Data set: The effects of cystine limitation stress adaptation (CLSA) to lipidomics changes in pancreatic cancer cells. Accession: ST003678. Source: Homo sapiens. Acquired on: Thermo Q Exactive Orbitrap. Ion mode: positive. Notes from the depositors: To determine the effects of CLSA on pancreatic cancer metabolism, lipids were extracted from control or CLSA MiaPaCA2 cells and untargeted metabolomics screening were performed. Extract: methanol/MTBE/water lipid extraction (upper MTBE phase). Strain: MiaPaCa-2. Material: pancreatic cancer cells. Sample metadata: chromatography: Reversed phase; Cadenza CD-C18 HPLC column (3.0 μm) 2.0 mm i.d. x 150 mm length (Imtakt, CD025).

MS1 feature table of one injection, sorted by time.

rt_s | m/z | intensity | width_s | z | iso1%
1379 | 330.264 | 5.1e5 | 42 | - | -
1379 | 480.317 | 4.6e5 | 23 | - | -
1379 | 276.217 | 4.1e5 | 59 | - | -
1379 | 152.071 | 3.9e5 | 42 | - | -
1379 | 384.274 | 3.8e5 | 37 | - | -
1379 | 244.227 | 3.7e5 | 29 | - | -
1379 | 142.159 | 3.4e5 | 32 | - | -
1379 | 392.300 | 3.3e5 | 39 | - | -
1382 | 796.665 | 2.6e6 | 13 | 1 | 55
1382 | 832.693 | 9.8e5 | 13 | - | -
1382 | 372.274 | 8.1e5 | 45 | - | -
1382 | 831.695 | 8.0e5 | 20 | - | -
1382 | 272.186 | 4.9e5 | 78 | - | -
1382 | 348.274 | 4.6e5 | 55 | - | -
1382 | 185.173 | 4.0e5 | 83 | - | -
1382 | 806.621 | 4.0e5 | 29 | - | -
1382 | 356.279 | 3.8e5 | 42 | - | -
1382 | 414.285 | 3.4e5 | 16 | - | -
1386 | 892.678 | 3.3e6 | 13 | 1 | 52
1386 | 758.605 | 2.2e6 | 15 | 1 | 53
1386 | 622.577 | 1.4e6 | 13 | - | -
1386 | 1192.842 | 1.1e6 | 13 | 1 | 75
1386 | 156.175 | 6.4e5 | 19 | - | -
1386 | 184.206 | 5.1e5 | 40 | - | -
1386 | 488.322 | 3.6e5 | 64 | - | -
1389 | 773.653 | 5.4e6 | 12 | - | -
1389 | 770.603 | 4.4e6 | 12 | 1 | 40
1389 | 918.695 | 1.5e6 | 22 | 1 | 45
1389 | 806.674 | 1.2e6 | 12 | - | -
1389 | 646.577 | 8.3e5 | 25 | - | -
1389 | 463.309 | 7.1e5 | 35 | - | -
1389 | 638.608 | 6.8e5 | 15 | - | -
1389 | 213.204 | 4.0e5 | 22 | - | -
1389 | 764.574 | 3.8e5 | 35 | - | -
1392 | 374.290 | 6.9e5 | 39 | - | -
1392 | 534.328 | 4.8e5 | 68 | - | -
1392 | 462.270 | 4.3e5 | 25 | - | -
1392 | 378.300 | 3.9e5 | 29 | - | -
1394 | 620.597 | 4.3e6 | 12 | 1 | 50
1394 | 906.259 | 3.9e6 | 15 | 1 | 89
1394 | 1156.769 | 2.1e6 | 15 | 1 | 64
1394 | 721.718 | 1.6e6 | 12 | 1 | 50
1394 | 383.330 | 1.1e6 | 12 | - | -
1394 | 446.275 | 5.4e5 | 32 | - | -
1394 | 199.189 | 4.5e5 | 39 | - | -
1394 | 438.269 | 3.6e5 | 15 | - | -
1398 | 782.605 | 2.5e6 | 12 | 1 | 52
1398 | 733.718 | 1.5e6 | 16 | 1 | 37
1398 | 450.306 | 5.4e5 | 35 | - | -
1398 | 435.278 | 4.2e5 | 52 | - | -
1398 | 319.194 | 4.1e5 | 64 | - | -
1398 | 394.244 | 3.7e5 | 22 | - | -
1398 | 144.138 | 3.7e5 | 19 | - | -
1398 | 504.317 | 3.6e5 | 25 | - | -
1398 | 192.175 | 3.6e5 | 35 | - | -
1401 | 747.734 | 4.4e6 | 19 | 1 | 53
1401 | 664.587 | 2.9e6 | 13 | 1 | 49
1401 | 705.688 | 1.8e6 | 19 | 1 | 43
1401 | 600.556 | 1.8e6 | 19 | 1 | 41
1401 | 719.703 | 1.4e6 | 19 | 1 | 56
1401 | 390.248 | 1.3e6 | 71 | - | -
1401 | 754.572 | 1.3e6 | 17 | - | -
1401 | 748.679 | 1.2e6 | 25 | - | -
1401 | 346.259 | 1.2e6 | 71 | - | -
1401 | 850.667 | 1.1e6 | 13 | - | -
1401 | 668.595 | 8.5e5 | 13 | - | -
1401 | 302.233 | 8.3e5 | 45 | - | -
1401 | 864.682 | 7.9e5 | 10 | - | -
1401 | 584.561 | 7.6e5 | 16 | - | -
1401 | 690.603 | 7.4e5 | 29 | - | -
1401 | 372.238 | 5.5e5 | 19 | - | -
1401 | 342.227 | 5.3e5 | 19 | - | -
1401 | 518.333 | 5.0e5 | 42 | - | -
1401 | 328.248 | 4.7e5 | 19 | - | -
1401 | 430.316 | 4.2e5 | 73 | - | -
1401 | 448.327 | 4.1e5 | 39 | - | -
1401 | 153.091 | 3.8e5 | 19 | - | -
1401 | 157.086 | 3.8e5 | 39 | - | -
1401 | 227.128 | 3.7e5 | 35 | - | -
1401 | 377.237 | 3.4e5 | 42 | - | -
1401 | 344.207 | 3.3e5 | 25 | - | -
1404 | 406.280 | 2.2e6 | 52 | - | -
1404 | 652.587 | 2.2e6 | 17 | 1 | 54
1404 | 362.253 | 2.1e6 | 74 | - | -
1404 | 704.559 | 2.0e6 | 13 | - | -
1404 | 388.269 | 1.8e6 | 71 | - | -
1404 | 374.254 | 1.8e6 | 71 | 1 | 26
1404 | 446.311 | 1.7e6 | 71 | - | -
1404 | 376.269 | 1.5e6 | 52 | - | -
1404 | 350.253 | 1.3e6 | 52 | - | -
1404 | 736.681 | 1.0e6 | 10 | - | -
1404 | 684.650 | 9.2e5 | 17 | - | -
1404 | 419.283 | 9.2e5 | 42 | - | -
1404 | 334.222 | 9.0e5 | 71 | - | -
1404 | 536.343 | 8.9e5 | 45 | - | -
1404 | 302.196 | 7.5e5 | 52 | - | -
1404 | 478.301 | 7.5e5 | 68 | - | -
1404 | 274.201 | 6.7e5 | 49 | - | -
1404 | 464.286 | 6.6e5 | 13 | - | -
1404 | 404.301 | 6.2e5 | 16 | - | -
